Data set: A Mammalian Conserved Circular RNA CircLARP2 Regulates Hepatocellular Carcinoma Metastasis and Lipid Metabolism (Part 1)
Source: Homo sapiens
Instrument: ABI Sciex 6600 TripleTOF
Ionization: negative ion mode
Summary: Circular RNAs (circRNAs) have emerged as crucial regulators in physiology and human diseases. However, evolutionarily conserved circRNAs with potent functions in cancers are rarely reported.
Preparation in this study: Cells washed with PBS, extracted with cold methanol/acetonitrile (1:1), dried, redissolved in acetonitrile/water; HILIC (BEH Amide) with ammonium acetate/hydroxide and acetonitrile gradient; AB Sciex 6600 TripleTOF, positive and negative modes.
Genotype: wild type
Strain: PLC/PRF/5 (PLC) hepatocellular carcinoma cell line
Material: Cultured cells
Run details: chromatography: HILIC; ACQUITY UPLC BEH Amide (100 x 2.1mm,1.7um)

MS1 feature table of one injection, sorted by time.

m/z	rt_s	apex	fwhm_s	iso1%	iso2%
1566.1518	723	2.2e5	8	76	-
636.5606	724	9.4e5	8	52	-
764.5591	724	8.2e5	7	52	-
662.5756	724	6.0e5	10	46	-
283.2648	724	2.6e5	10	-	-
1593.2055	724	2.3e5	9	-	-
1449.8481	725	2.2e5	11	102	-
653.5506	725	2.0e5	7	-	-
862.5592	725	1.7e5	5	-	-
590.5520	725	1.6e5	7	-	-
1424.3907	725	1.6e5	4	107	-
1525.1442	725	1.6e5	9	-	-
934.6593	725	1.3e5	6	-	-
761.5811	726	1.2e6	8	42	-
1534.9014	726	8.6e5	7	83	37
1467.4172	726	8.2e5	6	80	-
910.6584	726	6.4e5	17	-	-
1289.8505	726	3.6e5	6	93	29
265.1486	726	2.6e5	9	-	-
626.5302	726	2.3e5	5	-	-
918.6638	726	2.1e5	16	-	-
1703.2742	726	2.1e5	5	-	-
401.0790	726	1.7e5	10	-	-
1628.9688	728	8.8e5	7	85	51
1543.2183	728	5.7e5	7	91	60
1552.2180	728	3.2e5	5	107	61
311.0206	728	2.5e5	9	-	-
1070.7000	728	2.4e5	4	50	-
751.5501	728	2.1e5	9	-	-
1423.8342	728	1.6e5	5	-	-
956.7071	729	1.0e6	7	56	-
1309.8404	729	7.5e5	8	68	31
869.6492	729	6.2e5	7	62	-
293.1767	729	3.6e5	39	-	-
920.6457	729	3.4e5	6	44	27
1366.3795	729	2.2e5	4	85	-
1155.7897	729	2.1e5	4	-	-
927.6216	729	1.8e5	5	-	-
1156.2930	729	1.4e5	4	-	-
862.6368	729	1.3e5	7	-	-
1034.7398	730	1.3e6	6	70	23
730.5783	730	6.9e5	8	39	-
988.7343	730	5.0e5	6	45	-
1642.3237	730	2.7e5	5	105	-
669.5126	730	2.4e5	8	46	-
690.5462	730	1.7e5	6	-	-
1279.8314	730	1.5e5	7	75	-
774.5464	730	1.5e5	23	-	-
960.6347	730	1.1e5	12	-	-
730.5427	730	1.1e5	14	-	-
889.5813	730	1.0e5	6	-	-
1331.8210	731	7.1e5	6	59	25
976.6977	731	5.4e5	7	72	-
973.6224	731	3.3e5	6	42	-
858.5863	731	3.0e5	7	50	-
1161.7391	731	2.6e5	10	66	-
930.6912	731	2.2e5	6	54	-
1562.2147	731	1.6e5	5	94	-
1646.2861	731	1.2e5	7	61	-
695.5277	731	1.0e5	7	-	-
815.6676	732	2.3e5	8	-	-
943.6782	732	2.1e5	7	-	-
1518.1826	732	1.7e5	9	67	-
1569.2259	732	1.6e5	10	69	52
777.5532	732	1.5e5	27	-	-
890.6424	733	5.8e5	8	57	-
1615.2774	733	5.4e5	7	101	60
780.6382	733	4.7e5	7	62	16
979.6394	733	3.0e5	7	58	-
849.6749	733	2.8e5	8	44	-
812.6193	733	2.5e5	9	48	-
1683.2654	733	2.2e5	4	70	-
910.6153	733	1.8e5	9	-	-
941.6321	733	1.1e5	8	-	-
1016.7284	733	1.1e5	9	-	-
757.6278	734	7.8e5	7	49	-
782.6111	734	3.1e5	8	-	-
1008.7241	734	2.9e5	8	68	-
808.5502	734	2.4e5	10	43	-
1542.1900	734	2.1e5	7	-	-
1619.2455	734	1.9e5	7	74	-
1604.2294	734	1.4e5	8	-	-
1078.7131	734	1.3e5	5	-	-
854.6295	734	1.3e5	16	-	-
1614.2454	734	1.2e5	6	-	-
865.5802	734	1.0e5	7	-	-
866.6307	735	1.3e6	8	55	-
732.5574	735	6.9e5	10	54	16
1588.2320	735	6.2e5	7	105	-
895.6676	735	5.8e5	7	-	-
828.5936	735	5.6e5	7	58	-
786.6057	735	5.1e5	16	70	-
952.5886	735	4.5e5	8	47	-
946.5745	735	3.8e5	8	48	-
936.6727	735	1.9e5	15	-	-
1166.7846	735	1.9e5	6	50	-
930.5947	735	1.4e5	9	-	-
1656.2202	735	1.3e5	5	147	100
900.5941	735	1.2e5	18	58	-
817.0269	735	1.2e5	8	-	-
1287.7964	736	7.8e5	7	79	28
806.5875	736	6.4e5	13	-	-
914.6143	736	4.4e5	9	58	-
940.6297	736	2.0e5	9	-	-
1574.1915	736	1.7e5	5	87	97
1014.5616	736	1.6e5	7	-	-
874.5713	736	1.4e5	8	-	-
1028.7297	736	1.2e5	11	62	-
857.6792	737	1.4e6	15	51	-
766.5785	737	8.1e5	15	37	-
870.5657	737	6.8e5	6	44	-
1564.2302	737	3.6e5	6	78	-
846.5686	737	2.9e5	4	42	-
937.6747	737	2.3e5	12	-	-
1550.1902	737	1.9e5	6	75	-
864.5760	737	1.8e5	13	-	-
1209.7803	737	1.7e5	7	69	61
1241.7919	737	1.2e5	4	-	-
1633.2322	737	1.0e5	4	94	-
780.5857	738	7.0e5	18	23	-
694.6014	738	4.0e5	8	58	-
625.5623	738	1.9e5	6	-	-
743.5452	738	1.6e5	33	-	-
809.6580	738	1.4e5	8	-	-
925.6666	738	1.1e5	11	-	-
648.5961	738	1.0e5	5	-	-
798.6602	738	1.0e5	7	-	-
860.6016	739	1.2e6	7	51	17
869.6808	739	1.2e6	7	63	19
782.5725	739	4.2e5	8	61	-
566.5535	739	4.1e5	7	42	-
668.5861	739	2.4e5	7	53	-
677.5473	739	2.2e5	5	-	-
928.5892	739	2.2e5	7	-	-
1261.7788	739	2.0e5	8	-	-
1541.2337	739	2.0e5	4	-	-
1120.6825	739	1.9e5	5	66	-
922.5731	739	1.5e5	7	-	-
678.5610	739	1.5e5	6	49	-
882.5224	739	1.5e5	4	-	-
1540.2295	739	1.2e5	6	-	-
726.6282	739	1.1e5	6	-	-
820.5501	740	7.2e5	7	51	18
1527.1940	740	1.5e5	9	-	-
809.6021	740	1.3e5	18	-	-
888.5357	740	1.3e5	5	-	-
1147.7873	741	1.3e6	8	58	22
1314.7575	741	6.3e5	8	72	36
626.5496	741	3.8e5	6	38	-
599.5307	741	3.2e5	6	41	36
602.5310	741	2.7e5	8	-	-
642.5854	741	2.5e5	7	48	-
629.5499	741	2.0e5	6	-	-
1566.2433	741	1.9e5	10	89	-
203.0601	741	1.8e5	48	-	-
680.5479	741	1.7e5	4	-	-
563.5539	741	1.5e5	8	53	-
624.5048	741	1.2e5	4	-	-
764.5838	741	1.1e5	19	-	-
898.6565	742	4.4e5	12	-	-
638.5750	742	4.3e5	7	39	-
1308.7426	742	3.3e5	8	88	44
856.6086	742	1.5e5	20	-	-
762.5683	742	1.4e5	27	-	-
1231.6894	742	1.4e5	6	-	-
233.9308	742	1.0e5	19	-	-
1168.7539	743	1.2e6	8	75	65
231.9321	743	9.5e5	44	-	-
662.6119	743	4.1e5	8	47	-
1200.7636	743	3.1e5	8	82	-
1196.7781	743	2.9e5	5	54	-
395.3906	743	2.8e5	6	26	-
580.5328	743	1.7e5	4	-	-
705.5807	743	1.5e5	9	-	-
206.9728	744	8.3e5	30	7	-
1480.9288	744	6.6e5	7	-	-
1262.7369	744	4.1e5	7	73	44
725.6074	744	2.5e5	6	-	-
698.5885	744	2.1e5	6	-	-
1330.7257	744	1.6e5	8	-	-
776.6036	744	1.3e5	8	-	-
755.6105	744	1.1e5	5	-	-
818.1855	744	1.0e5	8	-	-
1468.9315	745	6.7e5	8	89	36
872.5799	745	5.7e5	10	55	-
699.5923	745	1.8e5	9	-	-
949.5925	745	1.7e5	15	-	-
1578.2180	745	1.6e5	18	106	-
1032.7227	745	1.5e5	8	47	-
1618.2833	745	1.4e5	11	-	-
934.5485	745	1.4e5	9	-	-
682.6014	746	1.2e6	8	45	15
828.6573	746	3.3e5	8	-	-
636.5960	746	2.8e5	8	49	-
808.6002	746	2.7e5	8	-	-
1592.2600	746	2.5e5	10	100	49
1545.2065	746	1.8e5	8	-	-
1174.7443	746	1.6e5	8	94	-
920.6799	746	1.2e5	11	-	-
838.5613	747	9.7e5	8	55	14
